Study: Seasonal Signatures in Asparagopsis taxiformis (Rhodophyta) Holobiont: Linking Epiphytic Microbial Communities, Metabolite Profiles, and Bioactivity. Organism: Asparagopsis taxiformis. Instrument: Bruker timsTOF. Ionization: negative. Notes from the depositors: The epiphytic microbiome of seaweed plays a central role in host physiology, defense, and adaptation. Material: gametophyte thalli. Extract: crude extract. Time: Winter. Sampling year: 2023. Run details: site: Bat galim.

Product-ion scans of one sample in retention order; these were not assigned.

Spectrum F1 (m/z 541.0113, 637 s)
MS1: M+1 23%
126.906 38
365.158 15
389.253 28
479.306 18
541.010 100

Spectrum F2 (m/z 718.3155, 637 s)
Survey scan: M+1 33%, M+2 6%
312.291 100
313.295 21
578.269 3
598.275 3

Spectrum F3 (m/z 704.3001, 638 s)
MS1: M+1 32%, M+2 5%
312.292 75
641.575 40
642.576 100
643.579 56
644.578 25
645.567 22

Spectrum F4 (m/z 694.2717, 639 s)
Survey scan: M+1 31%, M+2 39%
218.831 68
329.287 100

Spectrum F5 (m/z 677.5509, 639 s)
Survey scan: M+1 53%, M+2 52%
126.905 100

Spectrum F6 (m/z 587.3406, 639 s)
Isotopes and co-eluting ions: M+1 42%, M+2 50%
112.985 34
255.233 37
447.230 16
533.353 100
534.357 30
534.749 11

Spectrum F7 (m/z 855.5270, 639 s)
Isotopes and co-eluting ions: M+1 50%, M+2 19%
126.906 9
235.085 4
253.096 3
253.884 2
255.237 2
275.203 54
276.206 11
301.218 100
302.221 15
303.222 3
511.291 7
512.298 4
537.307 14
538.310 6
795.503 3
797.510 3
797.535 3

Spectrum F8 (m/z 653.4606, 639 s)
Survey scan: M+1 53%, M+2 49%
112.987 100
126.906 32
363.184 32

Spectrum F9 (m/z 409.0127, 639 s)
389.256 100
390.257 28
392.254 32
407.266 32

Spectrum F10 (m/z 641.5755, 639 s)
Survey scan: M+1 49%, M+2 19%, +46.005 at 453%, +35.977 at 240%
161.100 19
641.573 100

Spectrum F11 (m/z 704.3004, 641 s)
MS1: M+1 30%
126.905 8
260.980 7
312.292 53
313.300 14
409.012 10
514.275 6
541.103 6
641.574 16
642.576 100
643.576 44
643.603 8
643.680 7
644.579 17

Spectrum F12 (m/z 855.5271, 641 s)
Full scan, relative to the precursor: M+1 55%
126.906 3
235.082 3
253.094 3
255.239 2
275.202 58
276.206 11
301.218 100
302.223 16
303.224 3
305.209 5
511.295 3
512.293 3
537.309 12
538.312 5
795.494 3
796.508 3
855.533 3

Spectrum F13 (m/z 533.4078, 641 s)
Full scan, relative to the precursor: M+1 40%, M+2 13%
473.386 100
474.389 43
475.390 7

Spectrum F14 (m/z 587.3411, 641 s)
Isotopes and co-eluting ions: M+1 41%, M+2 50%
112.984 32
255.231 64
256.237 42
375.060 18
533.353 100
535.356 21

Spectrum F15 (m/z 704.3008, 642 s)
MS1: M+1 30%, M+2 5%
253.140 6
312.291 85
313.180 6
313.288 18
321.002 5
554.299 6
616.286 6
641.572 13
641.582 10
642.576 100
643.576 46
644.559 6
644.586 13

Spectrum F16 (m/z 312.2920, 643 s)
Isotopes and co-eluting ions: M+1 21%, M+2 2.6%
264.270 63
312.293 100

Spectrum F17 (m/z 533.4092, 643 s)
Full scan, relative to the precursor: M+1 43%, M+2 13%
473.385 100
474.388 32
475.389 4

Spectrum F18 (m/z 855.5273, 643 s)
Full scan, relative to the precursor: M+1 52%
126.905 7
253.095 7
255.233 4
275.202 70
275.226 3
276.208 12
301.218 100
302.220 14
315.198 3
317.212 3
452.112 3
491.316 4
511.295 5
537.308 14
538.311 4
795.502 8
796.509 6
797.536 6

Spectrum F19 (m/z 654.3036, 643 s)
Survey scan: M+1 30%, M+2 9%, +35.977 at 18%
112.986 100
162.984 16
312.283 5

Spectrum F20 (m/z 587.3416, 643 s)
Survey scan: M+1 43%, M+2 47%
112.987 33
255.234 61
308.227 13
533.350 100
534.340 20
534.359 42
535.361 13

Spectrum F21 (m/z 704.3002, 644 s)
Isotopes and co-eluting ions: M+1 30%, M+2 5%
198.040 6
249.143 8
301.211 9
312.293 54
312.308 7
313.298 18
314.288 8
322.997 7
373.311 6
521.461 6
641.569 31
642.577 100
643.575 46
643.693 6
644.296 7
644.563 8

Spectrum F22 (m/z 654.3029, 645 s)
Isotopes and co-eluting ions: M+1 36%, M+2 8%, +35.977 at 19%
112.986 58
118.993 72
162.983 100
165.014 8
312.293 66
313.293 6
352.289 10
534.305 8
611.332 8

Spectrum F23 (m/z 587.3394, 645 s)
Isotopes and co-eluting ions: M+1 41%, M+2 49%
112.985 20
255.236 29
533.350 100
534.358 20
535.339 16
535.361 27

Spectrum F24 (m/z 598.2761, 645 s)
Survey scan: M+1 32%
126.904 6
310.242 5
533.354 100
534.353 49
535.358 18

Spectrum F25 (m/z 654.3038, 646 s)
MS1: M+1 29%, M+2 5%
112.986 13
118.993 50
162.982 100
163.987 4
195.027 2
312.292 27
313.295 10
352.286 5
534.303 5

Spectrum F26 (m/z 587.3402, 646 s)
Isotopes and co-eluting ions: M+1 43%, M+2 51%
112.986 52
255.232 70
310.242 31
533.346 100

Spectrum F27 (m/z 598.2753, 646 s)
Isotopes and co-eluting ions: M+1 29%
254.985 6
282.982 6
533.354 100
534.353 39
535.346 12
536.356 6
539.277 4

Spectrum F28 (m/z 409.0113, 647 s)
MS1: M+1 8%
389.259 82
390.258 100
407.196 29

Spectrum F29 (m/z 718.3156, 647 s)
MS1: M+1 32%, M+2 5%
312.291 100
313.294 26

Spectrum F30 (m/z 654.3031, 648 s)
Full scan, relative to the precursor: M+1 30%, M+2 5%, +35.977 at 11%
112.985 7
118.993 39
162.983 100
280.979 2
312.292 36
313.293 7
352.289 3
410.285 2
534.302 4

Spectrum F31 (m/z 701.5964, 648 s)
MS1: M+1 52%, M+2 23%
305.002 4
308.084 3
312.290 18
313.293 5
517.291 3
641.573 100
641.933 3
642.579 51
643.581 15
655.609 3

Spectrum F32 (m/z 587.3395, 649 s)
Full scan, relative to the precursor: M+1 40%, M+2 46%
112.986 60
255.236 20
256.236 22
324.258 19
533.355 100
534.352 52
535.352 26

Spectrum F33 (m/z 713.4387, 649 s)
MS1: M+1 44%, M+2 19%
649.387 30
652.624 27
713.439 100

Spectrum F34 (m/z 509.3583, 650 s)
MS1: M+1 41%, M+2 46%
241.215 100
242.218 96
363.184 89

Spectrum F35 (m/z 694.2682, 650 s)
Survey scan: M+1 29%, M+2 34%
126.906 100
675.457 70

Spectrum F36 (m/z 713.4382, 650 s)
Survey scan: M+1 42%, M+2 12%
126.906 64
713.441 100

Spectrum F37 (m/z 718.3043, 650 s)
312.292 100
313.295 18
314.299 3
514.276 2
578.266 2
598.278 2

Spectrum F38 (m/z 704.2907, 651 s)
126.904 11
312.292 67
313.294 15
581.821 8
641.580 8
642.577 100
643.577 50
644.576 16
702.514 9
702.547 14

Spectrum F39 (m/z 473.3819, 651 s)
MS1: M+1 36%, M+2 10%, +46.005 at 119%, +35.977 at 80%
387.273 8
457.351 11
473.386 100

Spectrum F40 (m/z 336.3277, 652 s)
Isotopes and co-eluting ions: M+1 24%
241.218 3
336.327 100

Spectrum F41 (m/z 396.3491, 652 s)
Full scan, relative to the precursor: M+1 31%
336.329 100

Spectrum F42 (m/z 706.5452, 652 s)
312.292 45
313.296 16
706.553 100

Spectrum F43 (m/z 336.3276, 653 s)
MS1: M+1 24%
336.327 100
336.354 3

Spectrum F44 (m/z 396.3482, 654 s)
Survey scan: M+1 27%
336.327 100

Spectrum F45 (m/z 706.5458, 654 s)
256.267 20
257.272 12
300.255 10
312.290 25
313.297 22
706.548 100

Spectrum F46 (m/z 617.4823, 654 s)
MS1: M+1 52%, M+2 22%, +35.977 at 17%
205.062 8
281.245 8
363.188 82
364.188 23
531.375 64
532.372 20
533.375 10
574.347 10
601.454 100
602.454 43
603.456 17
617.480 33

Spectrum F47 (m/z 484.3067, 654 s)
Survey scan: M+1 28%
312.291 100

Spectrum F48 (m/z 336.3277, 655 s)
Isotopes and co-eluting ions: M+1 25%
336.328 100

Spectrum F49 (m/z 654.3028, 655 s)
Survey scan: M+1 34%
105.016 3
115.019 3
118.992 3
145.029 14
162.982 3
171.009 5
189.018 20
312.291 100
313.295 17
356.315 2
484.306 37
485.311 10

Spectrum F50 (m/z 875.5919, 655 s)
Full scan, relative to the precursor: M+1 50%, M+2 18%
126.904 18
141.018 13
875.597 100

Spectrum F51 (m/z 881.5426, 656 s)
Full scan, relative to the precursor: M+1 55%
126.906 2
253.095 2
301.218 100
302.221 20
537.307 10
538.307 3
821.523 3
